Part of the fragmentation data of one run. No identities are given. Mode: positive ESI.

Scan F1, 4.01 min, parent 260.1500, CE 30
mz = { 92.1044,109.1017,93.1341,207.1421,103.8187,58.2152 };
RelativeIntensity = { 100,42,33,31,30,29 };

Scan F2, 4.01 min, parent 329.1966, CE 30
mz = { 98.9846,282.9118,102.1280,105.0587,83.8928,74.0996,63.0508 };
RelativeIntensity = { 100,82,81,62,54,48,47 };

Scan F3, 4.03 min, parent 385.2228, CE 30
mz = { 92.1040,160.7493,71.1510,118.5694,60.5664,194.3403,51.0918 };
RelativeIntensity = { 100,58,56,54,50,48,46 };

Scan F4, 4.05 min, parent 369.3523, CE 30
mz = { 369.3512,95.0864,109.1017,147.1172,135.1173,97.1018,75.8935,268.8129,208.1412,64.9177,70.9629,75.0945 };
RelativeIntensity = { 100,67,58,57,51,48,48,47,43,40,38,38 };

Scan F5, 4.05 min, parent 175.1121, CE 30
mz = { 175.1111,133.1010,147.1173,119.0861,145.1010,92.1048,54.8988,53.9262 };
RelativeIntensity = { 100,46,42,36,20,18,15,15 };

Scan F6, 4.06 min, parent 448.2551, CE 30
mz = { 88.1128,282.9219,215.1826,92.1024,175.0903,73.0240 };
RelativeIntensity = { 100,31,26,25,25,21 };

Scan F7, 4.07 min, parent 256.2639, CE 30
mz = { 256.2633,92.1049,156.1441,239.0896,55.9733 };
RelativeIntensity = { 100,12,11,11,10 };

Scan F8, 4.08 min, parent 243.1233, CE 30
mz = { 97.0655,115.0761,137.0968,123.0806,116.0306,84.8785,81.0711,174.8240,187.9525 };
RelativeIntensity = { 100,36,36,35,29,28,27,27,26 };

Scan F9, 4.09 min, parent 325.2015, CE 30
mz = { 123.0810,92.1016,95.0861,113.0602,195.9254,190.1990,194.8578 };
RelativeIntensity = { 100,99,99,78,74,73,72 };

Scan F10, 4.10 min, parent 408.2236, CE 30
mz = { 112.7195,89.5565,88.1128,110.3386,100.3270,78.8872,84.4076,180.8094,81.2488,54.2635 };
RelativeIntensity = { 100,97,86,86,85,85,84,83,78,69 };

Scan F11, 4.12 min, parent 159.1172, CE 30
mz = { 159.1173,118.1230,98.9849,99.0813,99.0443,94.9792,97.0655,53.0755 };
RelativeIntensity = { 100,30,25,24,20,12,11,10 };

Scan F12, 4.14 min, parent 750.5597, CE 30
mz = { 88.1128,92.1036,542.8033,693.3752,267.8275,119.9984,96.9056,280.0899,62.8916 };
RelativeIntensity = { 100,18,7,6,6,5,5,5,5 };

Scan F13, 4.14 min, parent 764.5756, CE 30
mz = { 102.1284,603.0992,104.3199,122.1577,231.7220,58.8245,130.6217 };
RelativeIntensity = { 100,7,7,7,6,6,6 };

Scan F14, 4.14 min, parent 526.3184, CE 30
mz = { 88.1128,135.0806,92.1054,484.1494,251.1638,92.1003,387.3086,298.2157,64.9713,223.9994,51.0221 };
RelativeIntensity = { 100,85,81,45,44,43,38,37,36,36,30 };

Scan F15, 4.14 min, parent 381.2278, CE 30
mz = { 79.2940,56.9139,81.3637,232.5776,92.5528,91.6641 };
RelativeIntensity = { 100,98,96,96,92,89 };

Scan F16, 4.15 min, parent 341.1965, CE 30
mz = { 92.1020,83.0867,95.0861,123.1175,299.2598,71.0864 };
RelativeIntensity = { 100,68,63,62,62,59 };

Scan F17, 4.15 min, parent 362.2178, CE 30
mz = { 92.1030,88.0251,205.7864,94.9168 };
RelativeIntensity = { 100,73,67,61 };

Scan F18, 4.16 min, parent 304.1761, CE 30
mz = { 276.5777,145.4779,95.4022,216.7252,249.3894,63.1820,81.9007,93.7607,70.5846,119.9000,69.9517 };
RelativeIntensity = { 100,98,95,93,91,90,89,88,85,85,81 };

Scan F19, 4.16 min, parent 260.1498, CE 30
mz = { 92.1039,137.0959,196.2348,59.1123,56.8413,56.1038,88.6421,57.7542 };
RelativeIntensity = { 100,93,91,81,75,71,67,66 };

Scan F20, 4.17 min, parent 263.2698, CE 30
mz = { 132.1385,146.1539,86.0972,118.1230 };
RelativeIntensity = { 100,9,4,2 };

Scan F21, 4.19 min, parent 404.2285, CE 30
mz = { 92.1035,88.1130,56.0307,163.0130,67.0825,69.0146 };
RelativeIntensity = { 100,60,27,26,25,24 };

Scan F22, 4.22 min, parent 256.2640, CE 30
mz = { 256.2634,90.9871,92.1059,79.1102,193.1843 };
RelativeIntensity = { 100,12,11,11,10 };

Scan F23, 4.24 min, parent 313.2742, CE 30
mz = { 95.0863,313.2733,91.0549,57.0707,109.1019,149.0235,121.1017,123.0810,55.0298 };
RelativeIntensity = { 100,96,85,72,60,56,50,43,34 };

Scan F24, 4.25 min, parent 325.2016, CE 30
mz = { 123.0810,167.9886,92.1055,172.0468,265.0160,113.0072,56.9053 };
RelativeIntensity = { 100,67,65,65,61,58,47 };

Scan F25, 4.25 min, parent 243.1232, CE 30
mz = { 97.0655,115.0761,109.1015,101.0602,79.0551,126.9314,95.1047,66.0746 };
RelativeIntensity = { 100,92,49,46,37,34,30,27 };

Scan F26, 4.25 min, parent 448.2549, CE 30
mz = { 88.1125,59.0616,101.1301,168.9247 };
RelativeIntensity = { 100,22,21,20 };

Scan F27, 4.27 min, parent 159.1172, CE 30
mz = { 159.1171,98.9847,99.0811,99.0445,118.1229,98.9757,92.1033,74.0610,81.0705,144.0934,116.9859,64.0526 };
RelativeIntensity = { 100,28,27,24,21,19,18,14,13,12,11,9 };

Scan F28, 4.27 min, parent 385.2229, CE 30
mz = { 282.9046,279.6153,96.8332,79.6177,115.8694,103.5956,114.3610,167.4991,198.8681,66.5066,52.4916 };
RelativeIntensity = { 100,93,85,80,77,74,73,70,70,63,59 };

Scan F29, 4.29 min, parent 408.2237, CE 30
mz = { 272.9503,374.7976,122.9582,251.2754 };
RelativeIntensity = { 100,82,82,79 };

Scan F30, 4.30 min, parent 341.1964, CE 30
mz = { 173.0964,123.0798,109.0653,95.0860,92.1010,81.0707,92.1059,285.7001,121.1017,242.8778,238.7506,56.9058,66.0955,106.8666 };
RelativeIntensity = { 100,68,62,61,52,49,48,48,47,45,44,42,42,41 };

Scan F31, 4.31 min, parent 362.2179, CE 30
mz = { 101.0604,143.0117,351.8361,358.6955,92.1008,92.1058,273.9778,74.8987 };
RelativeIntensity = { 100,95,94,94,91,88,86,69 };

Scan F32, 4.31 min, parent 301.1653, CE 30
mz = { 97.0652,92.1044,292.7989,183.1961 };
RelativeIntensity = { 100,89,70,63 };

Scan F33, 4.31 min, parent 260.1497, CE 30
mz = { 92.1045,137.7461,223.2125,129.4268,100.2752,107.6856,147.2479 };
RelativeIntensity = { 100,94,91,87,85,78,75 };

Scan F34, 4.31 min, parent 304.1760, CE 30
mz = { 92.1057,74.7981,213.8221,58.8005 };
RelativeIntensity = { 100,40,39,37 };

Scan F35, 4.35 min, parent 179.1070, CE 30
mz = { 137.0962,179.1061,133.1013,121.1016,161.0964,109.1014,95.0860,121.0651,92.1032,151.1119,105.0705,119.0858,81.0707,71.0617 };
RelativeIntensity = { 100,93,34,31,31,26,24,23,19,18,16,11,9,8 };

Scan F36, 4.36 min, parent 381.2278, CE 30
mz = { 92.1050,340.4115,262.9915,71.8920 };
RelativeIntensity = { 100,54,54,47 };

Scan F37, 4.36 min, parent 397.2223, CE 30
mz = { 163.5499,218.5990,92.1044,114.3182,97.8169,80.8164,64.0235,59.5237 };
RelativeIntensity = { 100,96,91,84,83,78,76,69 };

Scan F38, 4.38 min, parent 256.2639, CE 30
mz = { 256.2633,237.2293,78.9205,220.9054,59.9864 };
RelativeIntensity = { 100,17,15,14,13 };

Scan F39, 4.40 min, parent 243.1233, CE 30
mz = { 97.0651,115.0758,123.0808,179.1069,92.1036,188.2019,156.9832,78.9538,67.9281,75.9278 };
RelativeIntensity = { 100,90,73,51,49,49,46,39,36,36 };

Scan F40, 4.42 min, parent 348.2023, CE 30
mz = { 169.0863,92.1011,109.0655,92.1060,101.0602,67.0610 };
RelativeIntensity = { 100,80,67,60,51,40 };

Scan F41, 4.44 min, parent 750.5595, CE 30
mz = { 88.1128,92.1054,92.0992,577.1613,415.4658,604.4922,352.3105,530.3332,132.8408,488.1989,62.9994,55.0417 };
RelativeIntensity = { 100,15,9,7,5,5,5,5,5,5,4,4 };

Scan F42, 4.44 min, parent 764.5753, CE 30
mz = { 102.1283,358.8124,702.7213,228.0234,264.1076,91.1022,57.9879 };
RelativeIntensity = { 100,8,8,7,7,6,6 };

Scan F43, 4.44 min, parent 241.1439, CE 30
mz = { 92.1045,102.1282,137.0958,97.0656,113.0601,78.0975,123.0808,98.9756,93.0707,69.0705,95.0861,205.0876,122.1054 };
RelativeIntensity = { 100,86,50,49,36,36,35,35,34,34,31,29,27 };

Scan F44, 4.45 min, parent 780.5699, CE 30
mz = { 118.1232,694.4008,544.8246,146.0540,265.2665 };
RelativeIntensity = { 100,29,26,23,22 };

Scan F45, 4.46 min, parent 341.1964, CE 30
mz = { 97.0655,109.1014,95.0861,92.1005,173.0953,83.0863,111.0811,329.2793,125.8518,67.0553,183.8164,82.1022 };
RelativeIntensity = { 100,100,71,69,69,65,52,51,49,46,46,42 };

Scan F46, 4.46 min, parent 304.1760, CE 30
mz = { 92.1043,175.7589,297.4940,144.8621,66.0395,276.4811,191.2986,53.4331,52.0998 };
RelativeIntensity = { 100,60,60,58,57,56,55,46,46 };

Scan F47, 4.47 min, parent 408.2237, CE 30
mz = { 92.1057,112.0907,92.1008,88.1129,110.0672,175.1733 };
RelativeIntensity = { 100,87,81,75,69,65 };

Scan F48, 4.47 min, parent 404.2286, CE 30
mz = { 92.1037,88.1126,97.0656,75.8246,267.6806,113.7074,84.4986,161.6811,139.2203,54.1597,269.3909 };
RelativeIntensity = { 100,71,49,47,47,44,42,42,41,41,39 };

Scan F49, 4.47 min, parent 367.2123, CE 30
mz = { 97.0656,174.0646,95.9060,69.0012 };
RelativeIntensity = { 100,85,84,78 };

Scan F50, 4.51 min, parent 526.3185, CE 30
mz = { 88.1129,209.1173,92.1050,211.7659,92.1002,102.1280,52.0240 };
RelativeIntensity = { 100,67,50,44,44,39,31 };

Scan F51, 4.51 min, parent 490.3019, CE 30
mz = { 88.1128,92.1006,92.1054,113.9605,235.9547,408.1300,192.1896,128.0827 };
RelativeIntensity = { 100,34,33,24,22,21,21,19 };

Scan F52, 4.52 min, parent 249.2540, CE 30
mz = { 132.1385,118.1230,86.0970 };
RelativeIntensity = { 100,41,4 };

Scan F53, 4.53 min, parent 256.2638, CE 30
mz = { 256.2633,92.1034,93.8245,85.2529,64.8038,62.0607,54.5688 };
RelativeIntensity = { 100,34,24,22,21,20,19 };

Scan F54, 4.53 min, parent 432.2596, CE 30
mz = { 88.1128,138.1572,172.4888,65.0838,132.3416,53.8511 };
RelativeIntensity = { 100,29,27,27,24,19 };

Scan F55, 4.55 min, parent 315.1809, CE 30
mz = { 88.1128,92.1001,92.1053,84.8661,100.9693,259.7400,312.0004,153.0912,66.9329 };
RelativeIntensity = { 100,72,69,50,45,43,43,40,37 };

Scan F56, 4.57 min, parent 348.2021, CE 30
mz = { 169.0863,92.0999,92.1050,95.1273,109.0652,88.1129,58.0719,59.0914 };
RelativeIntensity = { 100,52,46,42,39,36,30,28 };

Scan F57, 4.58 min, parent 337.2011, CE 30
mz = { 92.1038,83.0864,97.1014,95.0861,60.9041,89.9620,84.0641,71.0208 };
RelativeIntensity = { 100,79,68,61,58,55,52,48 };

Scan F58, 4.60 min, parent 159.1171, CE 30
mz = { 159.1170,118.1229,98.9849,99.0446,99.0811,81.0703,99.0557,113.0602,131.0859 };
RelativeIntensity = { 100,35,28,26,23,20,11,10,9 };

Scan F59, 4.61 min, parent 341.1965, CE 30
mz = { 95.0858,81.0707,92.1039,137.0956,69.0708,272.1079,310.3086,115.0756,193.1642,100.9086,63.8893 };
RelativeIntensity = { 100,97,92,75,72,72,71,67,65,64,63 };

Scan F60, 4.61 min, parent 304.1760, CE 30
mz = { 92.1050,132.8384,58.9152 };
RelativeIntensity = { 100,66,54 };

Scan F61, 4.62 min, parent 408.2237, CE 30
mz = { 91.9079,88.1129,266.7992,63.0809,280.1097,92.1043,78.0539,270.8445,66.0491 };
RelativeIntensity = { 100,94,91,89,87,87,81,80,64 };

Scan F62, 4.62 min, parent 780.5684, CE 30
mz = { 118.1230,282.9054,118.8952,265.1339,733.8206,280.7760,654.9518,224.9493,68.0073,78.9338 };
RelativeIntensity = { 100,24,19,18,17,16,16,16,15,14 };

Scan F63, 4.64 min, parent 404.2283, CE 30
mz = { 88.1127,92.1020,322.3477,51.0533,58.9900 };
RelativeIntensity = { 100,74,69,49,42 };

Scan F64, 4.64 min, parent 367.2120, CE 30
mz = { 123.0808,109.1009,99.8986,66.9552 };
RelativeIntensity = { 100,84,75,66 };

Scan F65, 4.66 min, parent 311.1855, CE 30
mz = { 109.1013,92.1007,92.1052,69.0708,109.0651,294.7821,241.3031 };
RelativeIntensity = { 100,70,63,47,46,45,42 };

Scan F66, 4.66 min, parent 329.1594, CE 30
mz = { 97.0652,282.9266,98.9850,74.9184,51.0352,87.9739 };
RelativeIntensity = { 100,86,80,75,68,68 };

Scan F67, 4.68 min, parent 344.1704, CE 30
mz = { 92.1050,241.0175,284.7329,158.9308,254.1452,269.7095,144.9947,69.0789 };
RelativeIntensity = { 100,96,95,85,82,79,74,68 };

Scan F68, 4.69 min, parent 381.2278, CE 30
mz = { 109.1016,163.9682,155.0269,98.0183,117.9129 };
RelativeIntensity = { 100,96,95,95,85 };

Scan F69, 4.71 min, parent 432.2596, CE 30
mz = { 88.1127,92.1011,109.0652,379.3671,305.9813,387.2013,92.1065 };
RelativeIntensity = { 100,31,25,22,21,21,20 };

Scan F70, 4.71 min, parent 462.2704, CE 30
mz = { 88.1128,113.0601,405.7939,361.0729,187.9229,454.7720,101.9074,98.0458 };
RelativeIntensity = { 100,34,31,27,24,24,23,21 };

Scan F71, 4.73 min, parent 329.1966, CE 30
mz = { 98.9844,323.1372,204.7093,117.6038,82.5831,71.0560 };
RelativeIntensity = { 100,74,63,62,59,57 };

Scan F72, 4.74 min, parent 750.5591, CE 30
mz = { 88.1129,92.1009,92.1068,579.8447,734.0286,367.4135,216.8920,196.1905,645.7521,63.0644 };
RelativeIntensity = { 100,18,12,9,7,7,7,7,7,6 };

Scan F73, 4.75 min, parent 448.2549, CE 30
mz = { 88.1128,92.1040,209.1178,183.0279,167.8121 };
RelativeIntensity = { 100,42,22,22,20 };

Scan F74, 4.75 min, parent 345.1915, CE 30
mz = { 92.1042,59.0613,186.2004,129.9372,246.0038 };
RelativeIntensity = { 100,41,29,29,28 };

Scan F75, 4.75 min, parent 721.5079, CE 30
mz = { 59.0613,95.9256,315.8449,243.1870,266.9543,89.0098 };
RelativeIntensity = { 100,56,49,44,42,37 };

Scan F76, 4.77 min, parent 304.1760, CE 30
mz = { 92.1019,155.3934,261.6179,297.4499,75.2022,271.5966,66.8358,52.0873 };
RelativeIntensity = { 100,89,84,73,73,70,69,61 };

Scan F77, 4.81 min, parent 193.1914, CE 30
mz = { 118.1230,118.0867,135.0809,92.1024,175.1116,151.1118,107.0855,76.0767,151.0763,123.1181,71.0715 };
RelativeIntensity = { 100,5,4,4,4,3,3,3,3,2,2 };

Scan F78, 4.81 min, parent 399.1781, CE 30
mz = { 399.1764,92.1014,59.0611,197.0540,213.2477,202.1612,193.8402,67.0085 };
RelativeIntensity = { 100,37,24,22,20,19,17,16 };

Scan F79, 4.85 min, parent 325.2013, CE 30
mz = { 282.3535,92.1026,97.6582,53.8643,52.4739 };
RelativeIntensity = { 100,95,86,66,63 };

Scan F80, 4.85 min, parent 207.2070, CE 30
mz = { 104.1076,132.1385,92.1051,134.2193,140.7169,59.5151,53.7321,109.7695,122.7698,58.8678 };
RelativeIntensity = { 100,85,27,10,10,10,10,10,10,9 };

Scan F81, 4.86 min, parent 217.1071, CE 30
mz = { 217.1052,111.0445,173.0809,155.0701,161.0318,176.0536,119.0266,65.0041,56.9933,70.9561 };
RelativeIntensity = { 100,20,20,17,8,8,8,8,7,6 };

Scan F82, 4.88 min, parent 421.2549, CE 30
mz = { 59.0612,92.1008,92.1056,142.0715,103.0806,249.0647,66.0643,50.0379 };
RelativeIntensity = { 100,49,42,38,35,33,31,27 };

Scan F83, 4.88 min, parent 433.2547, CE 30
mz = { 59.0613,92.1028,295.0138,221.8123 };
RelativeIntensity = { 100,56,38,35 };

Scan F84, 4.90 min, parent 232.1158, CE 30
mz = { 232.1151,92.1024,173.9222,147.1972,72.2322,58.6111 };
RelativeIntensity = { 100,32,19,16,15,13 };

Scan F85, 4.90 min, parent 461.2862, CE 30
mz = { 59.0613,159.5434,310.3950,455.7707,441.1539,55.5951,77.7796,72.3621 };
RelativeIntensity = { 100,27,26,25,25,25,23,21 };

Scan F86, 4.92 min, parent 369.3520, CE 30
mz = { 55.4351,278.8376,149.2160,201.3760,50.1585,65.6619,53.8754,63.7097 };
RelativeIntensity = { 100,80,76,70,70,67,63,58 };

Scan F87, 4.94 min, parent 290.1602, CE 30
mz = { 92.1039,106.0909,69.9952,167.0620 };
RelativeIntensity = { 100,59,57,54 };

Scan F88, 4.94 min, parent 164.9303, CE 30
mz = { 164.9312,62.9826,123.0810,147.0806,109.1016,119.0860,131.9263,95.1287,150.0215 };
RelativeIntensity = { 100,27,25,20,15,12,10,9,9 };

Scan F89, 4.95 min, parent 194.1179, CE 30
mz = { 194.1177,176.1071,135.0436,92.1019,137.1275,97.0254,82.0485,58.0659 };
RelativeIntensity = { 100,25,25,13,12,11,11,10 };

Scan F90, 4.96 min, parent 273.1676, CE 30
mz = { 273.1665,193.2016,128.9512,192.8765 };
RelativeIntensity = { 100,16,15,14 };

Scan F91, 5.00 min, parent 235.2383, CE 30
mz = { 118.1230,132.1389,118.0865,114.8868 };
RelativeIntensity = { 100,6,3,3 };

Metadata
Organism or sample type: Homo sapiens
Mass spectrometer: Thermo Q Exactive Orbitrap
Sample: extract: methanol; method: positive ion mode, C18 reversed phase; material: melanoma cells; strain: A375; chromatography: Reversed phase; Phenomenex Kinetex C18 (30 x 2.1mm,1.7 um)
Dataset: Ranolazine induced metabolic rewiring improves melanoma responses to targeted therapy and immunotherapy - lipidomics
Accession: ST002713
